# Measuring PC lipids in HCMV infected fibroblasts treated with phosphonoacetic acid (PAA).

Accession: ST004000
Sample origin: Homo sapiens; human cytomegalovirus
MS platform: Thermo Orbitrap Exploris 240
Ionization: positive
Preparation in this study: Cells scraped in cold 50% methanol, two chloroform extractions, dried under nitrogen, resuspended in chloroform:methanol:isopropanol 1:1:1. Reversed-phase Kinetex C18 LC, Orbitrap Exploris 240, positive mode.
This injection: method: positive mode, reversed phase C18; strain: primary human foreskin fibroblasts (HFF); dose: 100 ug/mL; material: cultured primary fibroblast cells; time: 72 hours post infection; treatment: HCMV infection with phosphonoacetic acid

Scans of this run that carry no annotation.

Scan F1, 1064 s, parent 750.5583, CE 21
- 20-100%: 88.112; 750.558
- 0-5%: 607.391; 663.454

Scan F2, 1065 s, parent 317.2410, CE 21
- 20-100%: 102.128
- 5-20%: 172.988

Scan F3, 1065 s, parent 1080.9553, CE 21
- 20-100%: 131.053; 161.065; 269.760; 270.062; 274.931; 301.971; 389.850; 555.125; 582.727; 780.174

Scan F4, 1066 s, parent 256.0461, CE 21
- 20-100%: 194.009; 256.046
- 5-20%: 125.107

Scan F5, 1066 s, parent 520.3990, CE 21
- 20-100%: 73.883; 102.128; 126.068; 140.125; 173.054

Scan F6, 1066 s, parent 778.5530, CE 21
- 20-100%: 116.107; 116.143; 778.554
- 5-20%: 103.262; 150.316; 158.651

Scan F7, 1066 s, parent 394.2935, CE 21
- 20-100%: 111.095; 149.024; 150.027; 151.028; 209.117; 233.258; 355.928; 377.199

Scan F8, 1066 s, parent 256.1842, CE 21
- 20-100%: 256.184
- 0-5%: 88.076; 125.107; 194.009

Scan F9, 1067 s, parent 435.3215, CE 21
- 20-100%: 180.181; 203.806; 414.917; 435.326
- 5-20%: 82.913; 255.766; 271.093; 359.021; 365.412

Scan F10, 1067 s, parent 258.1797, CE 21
- 20-100%: 258.179
- 5-20%: 196.005
- 0-5%: 78.925; 79.105; 89.008; 107.998; 111.026; 175.802; 179.785; 243.838

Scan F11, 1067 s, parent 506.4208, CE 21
- 20-100%: 70.948; 116.107; 156.945; 292.877; 399.159; 494.064

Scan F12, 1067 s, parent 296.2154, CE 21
- 20-100%: 125.107; 207.186; 296.215
- 0-5%: 90.037; 151.913

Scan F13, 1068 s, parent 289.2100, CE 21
- 20-100%: 88.112
- 5-20%: 111.839; 146.012; 247.800; 281.094

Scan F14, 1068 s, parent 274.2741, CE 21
- 20-100%: 274.274
- 0-5%: 90.926

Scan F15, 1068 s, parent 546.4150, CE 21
- 20-100%: 90.959; 101.974; 125.120; 156.138; 389.339; 512.346

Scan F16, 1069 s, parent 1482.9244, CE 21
- 20-100%: 159.079; 261.921; 273.336; 301.827; 321.128; 625.029; 770.148; 1215.292; 1386.229; 1457.136

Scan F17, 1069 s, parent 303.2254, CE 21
- 20-100%: 102.128
- 5-20%: 88.112; 145.914; 238.806

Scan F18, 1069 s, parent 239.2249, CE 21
- 20-100%: 102.128
- 5-20%: 89.060; 117.904; 122.836

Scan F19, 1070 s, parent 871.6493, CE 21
- 20-100%: 209.201
- 5-20%: 102.128; 145.831; 203.777; 417.764; 777.504; 783.169

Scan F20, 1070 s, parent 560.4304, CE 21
- 20-100%: 64.000; 71.047; 170.154; 181.033; 222.926; 234.262; 251.966; 325.375; 517.132

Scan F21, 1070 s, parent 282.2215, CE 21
- 20-100%: 282.222
- 0-5%: 52.003; 120.893; 169.798; 196.825

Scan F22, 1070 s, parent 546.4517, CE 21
- 20-100%: 60.009; 64.027; 147.092; 156.139; 391.186

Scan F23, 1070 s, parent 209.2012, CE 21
- 20-100%: 209.201
- 0-5%: 149.023; 167.034

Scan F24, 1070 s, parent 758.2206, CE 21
- 20-100%: 299.062; 758.221
- 5-20%: 149.045; 221.084; 281.052; 341.017; 355.070; 359.029; 415.037; 429.089; 503.106
- 0-5%: 167.055; 225.043; 225.147; 239.095; 285.010; 295.103; 344.977; 475.004

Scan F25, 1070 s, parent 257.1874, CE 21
- 20-100%: 257.188
- 0-5%: 70.079; 93.082; 130.882; 130.908; 170.888; 195.012

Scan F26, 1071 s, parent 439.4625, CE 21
- 20-100%: 157.850; 208.169; 273.787; 430.844

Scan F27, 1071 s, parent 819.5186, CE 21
- 20-100%: 156.175; 158.132; 223.091; 295.329; 350.423; 411.963; 587.656; 617.968; 627.607; 643.576

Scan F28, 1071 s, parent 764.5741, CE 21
- 20-100%: 102.128; 764.574
- 0-5%: 103.131; 607.389; 663.452

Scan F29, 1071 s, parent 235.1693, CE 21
- 20-100%: 235.169
- 0-5%: 50.920

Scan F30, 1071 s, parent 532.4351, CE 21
- 20-100%: 63.084; 88.050; 142.123; 216.047
